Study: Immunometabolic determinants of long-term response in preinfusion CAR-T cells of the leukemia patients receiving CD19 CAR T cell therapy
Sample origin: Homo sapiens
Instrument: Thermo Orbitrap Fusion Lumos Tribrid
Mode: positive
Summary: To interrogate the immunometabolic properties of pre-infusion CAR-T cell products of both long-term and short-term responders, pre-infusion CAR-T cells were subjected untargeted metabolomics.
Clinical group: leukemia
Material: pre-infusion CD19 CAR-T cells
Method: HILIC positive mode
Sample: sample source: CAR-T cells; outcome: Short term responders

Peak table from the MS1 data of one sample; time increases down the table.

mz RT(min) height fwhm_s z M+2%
179.093 3.20 1.6e5 9 - -
96.068 3.20 1.5e5 4 - -
158.092 3.20 1.3e5 14 - -
186.212 3.21 1.1e5 3 - -
106.065 3.21 1.1e5 61 - -
204.223 3.21 1.0e5 21 - -
100.063 3.22 1.1e5 8 - -
142.097 3.22 8.2e4 18 - -
340.284 3.24 8.2e4 26 - -
178.284 3.28 1.6e5 7 - -
73.076 3.28 9.2e4 38 - -
197.117 3.28 8.4e4 56 - -
202.180 3.32 9.7e4 35 - -
227.009 3.32 8.5e4 51 - -
733.556 3.33 1.1e5 33 - -
352.142 3.33 9.0e4 25 - -
210.113 3.33 8.2e4 12 - -
196.181 3.34 1.1e5 29 - -
202.227 3.38 1.1e5 11 - -
154.098 3.38 9.8e4 8 - -
186.231 3.39 8.7e4 7 - -
122.101 3.39 8.4e4 10 - -
347.135 3.39 8.3e4 10 - -
88.076 3.40 8.7e5 4 - -
115.123 3.40 2.3e5 75 - -
139.087 3.40 8.7e4 33 - -
186.149 3.40 8.6e4 19 - -
181.134 3.40 8.5e4 17 - -
146.154 3.41 2.4e5 59 - -
180.982 3.41 1.0e5 28 - -
295.190 3.41 9.9e4 24 - -
184.112 3.41 9.0e4 19 - -
79.042 3.41 8.8e4 4 - -
230.139 3.41 8.3e4 14 - -
113.107 3.42 5.9e5 29 - -
102.128 3.43 3.9e5 95 - -
223.133 3.46 8.2e4 21 - -
302.196 3.47 8.3e4 47 - -
88.076 3.49 8.0e5 3 - -
97.065 3.49 2.7e5 67 - -
